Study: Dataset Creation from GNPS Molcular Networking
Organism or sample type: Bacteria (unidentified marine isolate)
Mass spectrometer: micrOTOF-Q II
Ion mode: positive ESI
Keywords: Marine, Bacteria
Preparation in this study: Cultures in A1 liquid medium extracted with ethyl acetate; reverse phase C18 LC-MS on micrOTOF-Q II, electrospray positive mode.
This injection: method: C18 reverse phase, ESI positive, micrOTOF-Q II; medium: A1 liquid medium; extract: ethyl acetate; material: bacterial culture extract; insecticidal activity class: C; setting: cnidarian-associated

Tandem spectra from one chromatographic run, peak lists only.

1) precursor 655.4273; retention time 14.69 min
378.239 100
652.395 38
653.331 30
309.185 27
475.297 27
506.194 27
301.113 26
409.120 24
312.154 24
411.105 24
469.128 23
353.229 23
319.172 23
400.239 22
421.256 22
343.114 21
315.179 21
307.173 21

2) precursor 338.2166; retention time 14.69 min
144.084 100
132.078 95
105.067 63
117.054 54
174.126 36
261.044 35
107.045 31
118.063 30
321.159 28
336.161 28
279.095 25
319.227 20
121.042 19
291.109 18
248.119 18
251.133 18
320.086 18
98.052 18

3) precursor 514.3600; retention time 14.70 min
120.042 100
105.070 98
512.217 98
109.072 75
293.066 73
399.349 70
365.094 69
314.098 62
377.148 60
91.037 57
288.104 57
312.112 57
341.235 57
338.139 56
297.184 55
353.240 54
284.160 52
327.085 50

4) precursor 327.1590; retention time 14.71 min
325.164 100
105.065 66
309.174 34
91.052 31
118.059 30
279.141 28
137.057 28
271.150 24
306.117 24
293.188 22
121.056 22
283.040 22
123.077 21
133.071 21
275.209 21
281.115 21
311.064 21
284.121 20

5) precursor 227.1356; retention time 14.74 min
141.055 100
115.054 74
123.044 62
113.062 43
101.024 42
107.050 31
105.070 30
91.047 29
169.045 29
127.044 26
83.012 25
109.055 22
124.055 22
153.046 20
170.060 19
140.047 19
93.065 15
95.056 14

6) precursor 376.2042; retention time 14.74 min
376.204 100
319.181 13
339.227 9
303.234 4
98.090 4
374.214 4
105.070 3
357.214 3
310.148 2
321.244 2
91.051 2
359.229 2
106.065 2
130.064 2
275.120 2
320.173 2
271.097 2
289.086 2

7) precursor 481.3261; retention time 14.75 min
355.262 100
373.277 68
479.336 47
356.274 23
321.175 15
371.248 14
463.146 14
284.090 13
295.178 13
466.158 11
337.249 10
429.175 9
258.113 9
283.162 9
392.188 8
106.061 8
348.040 8
461.203 8

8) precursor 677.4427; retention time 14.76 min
353.229 100
325.200 73
267.077 62
675.404 62
351.219 62
607.380 52
373.215 52
573.313 49
398.350 48
279.211 48
309.181 47
121.092 46
289.099 45
334.155 43
395.240 43
451.233 42
270.126 41
393.209 41

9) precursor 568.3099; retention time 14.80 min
568.309 100
566.347 8
566.177 6
335.166 5
355.270 5
507.288 5
339.087 5
255.093 5
356.254 5
99.042 4
371.251 4
305.181 4
534.299 4
285.088 4
550.214 4
288.089 4
338.124 4
295.181 4

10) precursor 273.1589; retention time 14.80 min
273.159 100
258.130 13
257.123 7
121.068 5
259.131 4
107.055 3
130.159 3
149.098 3
246.084 2
131.060 2
117.060 2
271.139 2
91.052 2
109.072 2
253.145 2
146.089 1
108.011 1
170.055 1

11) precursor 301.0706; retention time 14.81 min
301.070 100
286.049 12
112.018 8
273.192 5
272.699 4
119.056 4
140.008 3
126.997 2
99.005 2
269.047 2
103.048 2
271.157 2
282.274 2
129.063 2
283.053 1
168.007 1
284.117 1
92.045 1

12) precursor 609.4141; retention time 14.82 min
555.385 100
573.385 77
591.398 27
574.381 26
351.211 26
334.189 24
337.250 20
607.291 20
102.090 19
286.137 19
455.355 18
306.089 18
413.174 18
407.093 17
328.176 17
281.235 16
537.337 15
309.112 15

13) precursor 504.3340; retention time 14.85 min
504.334 100
331.219 19
355.239 8
316.194 8
332.216 7
317.183 5
502.293 5
432.242 4
315.170 3
484.122 3
408.301 2
333.221 2
293.128 2
418.210 2
338.091 2
486.207 2
227.133 2
105.068 2

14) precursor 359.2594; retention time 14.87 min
341.243 100
107.084 42
329.128 23
339.240 23
341.091 22
342.252 22
307.139 20
342.064 20
297.100 19
314.171 18
272.097 18
117.067 16
325.103 16
289.190 16
340.214 15
105.066 14
283.159 14
285.174 14

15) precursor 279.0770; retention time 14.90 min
279.078 100
251.084 30
128.049 16
205.077 10
261.066 10
274.096 7
252.090 6
262.066 6
146.065 5
179.061 5
129.052 5
206.075 4
178.066 4
169.072 4
115.051 3
151.055 3
253.083 2
275.097 2

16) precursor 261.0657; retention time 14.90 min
104.042 100
115.048 67
120.075 52
91.050 43
158.093 39
119.060 36
52.988 33
98.003 32
179.069 32
106.034 31
131.109 28
157.086 23
107.045 23
130.166 23
132.103 17
259.132 15
127.986 8

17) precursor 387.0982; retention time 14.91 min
341.091 100
387.099 69
255.244 41
130.157 41
131.033 28
342.094 28
256.246 16
369.086 10
272.089 9
359.102 9
286.090 9
298.074 8
295.076 7
131.156 7
285.100 6
326.064 6
313.104 5
312.089 5

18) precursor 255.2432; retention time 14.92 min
130.165 100
91.050 65
131.081 65
163.084 64
129.061 61
164.080 60
233.092 53
93.067 52
115.054 51
154.064 48
104.066 47
122.054 47
116.099 42
137.054 42
200.888 41
127.054 40
136.088 40
131.174 33

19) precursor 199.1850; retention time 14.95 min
117.099 100
100.111 45
118.101 15
98.101 8
95.022 5
89.032 4
107.050 4
108.082 4
123.113 4
130.070 4
128.063 3
133.986 3

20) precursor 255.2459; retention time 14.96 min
105.065 100
128.055 76
117.065 66
129.066 60
91.051 47
255.249 40
95.077 37
136.089 37
121.067 36
135.105 32
144.886 29
110.055 26
92.043 24
116.045 24
253.182 15
123.041 12
253.054 9

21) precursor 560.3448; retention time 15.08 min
461.276 100
362.206 57
560.347 45
462.277 34
532.349 29
433.280 25
447.255 20
136.074 20
298.217 18
515.319 17
397.277 13
416.250 11
533.348 11
348.187 10
376.219 10
434.274 9
263.136 9
369.280 8

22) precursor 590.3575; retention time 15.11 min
491.288 100
590.351 88
378.199 53
492.288 45
477.272 37
392.217 35
562.363 30
478.278 28
411.288 27
563.356 19
379.204 17
279.134 17
545.324 15
463.288 14
389.256 14
560.347 12
152.072 12
353.251 12

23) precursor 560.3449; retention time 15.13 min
461.275 100
362.206 61
560.340 41
433.276 31
136.074 29
532.345 27
462.276 22
298.210 19
397.279 14
363.209 13
515.324 11
416.255 10
263.135 8
533.352 7
434.284 6
489.268 6
317.189 6
352.253 5

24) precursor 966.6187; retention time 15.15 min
560.341 100
561.346 99
362.207 24
562.343 23
363.209 12
461.273 9
298.212 9
462.284 8
433.278 5
263.135 5
317.182 5
416.254 5
563.351 5
434.276 4
397.277 3
289.190 3
299.210 3
364.213 3

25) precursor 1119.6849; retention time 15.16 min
560.343 100
561.347 32
461.274 25
362.208 19
1119.679 9
462.278 8
562.350 6
433.278 6
298.210 5
363.208 5
532.349 4
397.278 4
515.321 4
416.251 3
263.137 3
434.281 2
369.287 2

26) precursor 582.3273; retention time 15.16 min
582.324 100
562.345 15
463.281 7
554.330 4
464.290 3
397.311 2
563.339 2
365.208 2
465.199 2
456.260 2
580.260 2
355.251 2
373.277 2
292.111 2
363.244 2
395.311 1
289.120 1
392.267 1

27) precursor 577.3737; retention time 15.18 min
560.342 100
461.274 63
561.345 30
532.347 22
136.074 20
362.208 19
462.279 14
433.277 10
397.277 8
533.349 7
515.318 6
298.210 6
562.352 6
363.206 5
489.269 4
471.256 3
463.282 3
416.251 3

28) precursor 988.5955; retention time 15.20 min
582.324 100
583.326 67
584.328 15
560.330 5
586.345 3
585.213 3
431.253 3

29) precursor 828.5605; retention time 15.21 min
424.303 100
407.277 95
353.248 73
422.286 44
389.265 33
371.258 33
423.291 28
335.238 20
354.249 19
408.280 19
425.308 18
369.235 15
307.238 13
813.559 12
351.231 10
370.244 9
814.542 8
427.234 8

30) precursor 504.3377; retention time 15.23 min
504.337 100
132.080 79
331.218 65
174.128 60
118.062 31
332.218 19
144.081 15
145.088 10
106.061 9
130.060 9
146.089 8
117.052 7
159.096 7
133.086 7
353.254 7
316.188 7
105.071 7
131.071 6
